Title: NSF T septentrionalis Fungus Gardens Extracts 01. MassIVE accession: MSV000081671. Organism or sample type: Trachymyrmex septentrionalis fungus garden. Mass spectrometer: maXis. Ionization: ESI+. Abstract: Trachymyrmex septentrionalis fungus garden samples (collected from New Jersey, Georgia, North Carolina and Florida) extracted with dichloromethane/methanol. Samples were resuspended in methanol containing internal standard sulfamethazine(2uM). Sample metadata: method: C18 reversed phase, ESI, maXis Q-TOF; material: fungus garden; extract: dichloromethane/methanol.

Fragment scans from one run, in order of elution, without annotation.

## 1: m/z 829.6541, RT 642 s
234.153:9
239.233:13
309.273:12
411.362:74
412.364:32
429.371:100
430.386:20
486.335:10
525.377:9
544.491:9
552.199:11
705.498:16
811.640:11
827.614:9

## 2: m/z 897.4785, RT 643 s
415.181:16
416.178:10
520.250:13
563.227:100
564.234:42
619.290:76
620.286:27
621.308:9
675.353:34
676.353:25
677.366:8
731.411:8
767.335:9
869.507:10

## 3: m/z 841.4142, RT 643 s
219.174:12
245.155:10
259.934:8
291.097:9
293.112:8
305.148:8
415.181:22
563.225:83
564.225:30
619.291:100
620.296:36
675.346:32
676.361:9
839.598:10

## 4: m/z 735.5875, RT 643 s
233.127:6
279.136:6
391.259:100
392.258:23
409.275:18
410.272:10
427.270:7
521.389:15
539.413:7
623.454:6
624.457:6
651.534:18
732.428:17
735.586:34

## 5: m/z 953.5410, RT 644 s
205.124:10
471.229:8
563.225:100
564.235:44
565.232:22
619.286:52
620.298:13
675.351:41
676.351:28
677.367:12
711.278:11
731.414:52
732.415:14
767.340:10

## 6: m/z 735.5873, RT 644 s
233.128:11
265.239:9
279.130:34
363.264:11
391.260:100
392.266:18
409.267:23
521.392:19
521.405:22
522.403:20
539.397:28
578.396:9
623.458:15
651.526:35

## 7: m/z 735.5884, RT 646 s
279.132:21
391.257:100
392.264:20
409.269:18
410.270:9
511.340:7
521.402:35
522.394:11
623.461:11
624.464:9
651.540:6
652.549:7
732.423:14
735.585:12

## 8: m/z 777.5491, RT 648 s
194.082:4
221.081:5
249.072:6
267.086:12
285.100:23
286.102:6
663.402:14
665.427:6
693.990:7
717.520:15
718.535:8
774.612:5
775.531:36
777.549:100

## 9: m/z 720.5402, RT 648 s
177.053:6
234.150:4
307.158:4
436.265:6
452.294:6
496.292:21
497.300:7
548.404:14
564.422:6
565.422:5
608.415:55
609.416:17
660.520:4
720.541:100

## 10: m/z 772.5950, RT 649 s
205.085:7
205.200:7
221.080:28
223.099:11
239.094:7
249.072:12
265.071:31
267.087:100
283.080:15
285.098:60
286.103:9
341.156:14
492.395:7
601.526:7

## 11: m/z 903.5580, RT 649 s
261.219:13
515.242:16
549.272:13
575.266:100
575.501:19
576.271:34
576.502:12
591.262:13
593.276:17
609.264:26
625.263:24
885.548:16
901.558:57
903.559:55

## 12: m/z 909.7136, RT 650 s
277.213:23
380.163:28
553.227:58
629.233:52
629.472:29
780.591:26
821.629:100
822.641:66
891.692:33
892.715:42
893.721:32
906.634:28
907.629:37
909.712:76

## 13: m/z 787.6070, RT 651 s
211.097:15
265.252:16
376.171:14
491.370:24
493.391:14
531.365:18
532.399:21
534.957:16
601.527:17
618.429:35
784.567:22
784.610:14
785.591:22
787.601:100

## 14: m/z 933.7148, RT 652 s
597.486:19
598.498:20
599.495:31
601.523:25
653.471:26
804.622:20
805.628:19
845.623:100
846.633:59
847.634:28
915.707:39
916.717:27
917.732:25
933.713:85

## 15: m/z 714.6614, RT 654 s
252.267:23
264.270:18
265.253:16
266.281:17
278.281:24
282.280:100
296.299:54
300.285:34
301.296:21
340.283:22
678.639:48
679.640:24
696.648:51
697.653:35

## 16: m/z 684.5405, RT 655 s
193.048:10
195.067:5
221.043:29
222.048:4
223.063:10
239.056:100
240.058:15
241.071:5
260.166:3
295.122:18
296.118:3
394.142:3
681.511:3
681.538:3

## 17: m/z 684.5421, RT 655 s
195.063:10
211.055:3
211.199:3
221.044:48
222.044:9
239.056:100
240.058:7
241.076:6
257.067:18
264.163:4
269.062:3
295.113:5
297.121:5
313.135:8

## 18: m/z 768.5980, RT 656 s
250.144:38
278.138:100
279.144:28
294.136:19
322.125:73
323.131:18
350.198:26
368.206:19
391.284:32
424.268:63
480.330:70
481.330:22
498.342:18
575.506:20

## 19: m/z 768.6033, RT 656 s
250.142:16
276.124:37
278.138:96
279.141:15
294.131:21
304.120:29
312.145:20
322.127:100
323.135:19
340.134:23
350.196:17
391.281:36
424.272:60
480.325:17

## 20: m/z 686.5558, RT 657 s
195.065:34
197.084:25
213.076:12
221.045:27
223.061:42
239.054:35
240.056:5
241.071:100
242.074:22
259.086:8
297.131:14
313.130:6
577.373:17
578.373:9

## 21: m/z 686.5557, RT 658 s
195.065:20
197.080:12
213.079:5
221.045:32
222.046:8
223.059:40
224.064:13
239.057:19
241.070:100
242.073:12
257.065:11
259.081:4
297.137:4
577.381:7

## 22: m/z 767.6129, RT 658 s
217.192:15
232.138:32
244.132:16
246.146:21
250.106:28
251.154:28
276.123:17
278.135:67
312.141:28
318.144:17
322.129:100
396.209:18
424.266:56
491.372:23

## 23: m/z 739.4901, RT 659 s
279.136:7
391.261:17
392.264:19
393.264:6
409.270:7
410.282:6
411.363:7
521.397:13
522.398:11
652.530:6
735.581:7
736.598:10
737.599:7
739.493:100

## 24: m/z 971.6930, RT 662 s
277.214:10
423.241:13
491.366:9
549.344:12
602.530:8
798.624:10
841.620:18
842.635:8
843.623:8
858.639:9
913.662:10
968.725:11
969.737:16
971.688:100

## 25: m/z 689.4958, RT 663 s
197.079:2
221.058:1
223.064:2
240.058:1
241.069:7
242.070:1
297.136:1
429.375:2
465.248:2
466.243:1
577.371:16
578.377:6
579.393:3
689.495:100

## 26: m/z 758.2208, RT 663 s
225.038:30
239.093:19
281.051:32
282.050:19
299.059:100
300.066:28
355.067:70
359.028:46
361.026:39
415.040:48
416.035:34
417.034:24
504.109:18
755.599:19

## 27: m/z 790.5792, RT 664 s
287.181:5
295.075:5
407.266:6
479.381:5
491.373:6
493.386:15
495.404:4
499.269:5
603.521:5
679.453:6
786.590:13
787.589:22
788.581:12
790.580:100

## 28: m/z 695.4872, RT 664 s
191.105:100
191.177:17
195.067:15
226.166:16
281.250:16
293.181:13
468.266:15
577.395:16
580.400:14
691.491:13
691.520:18
692.512:43
693.523:42
693.612:18

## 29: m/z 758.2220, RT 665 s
225.044:27
239.092:31
281.049:41
299.061:100
300.061:28
301.059:16
341.017:29
355.071:43
359.029:73
360.028:20
415.037:68
416.039:19
429.097:22
503.109:15

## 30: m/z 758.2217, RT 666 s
225.042:19
239.093:30
281.051:25
282.054:14
299.062:100
300.061:26
341.019:16
344.977:15
355.068:39
359.028:64
360.028:14
415.038:49
416.037:17
429.090:20
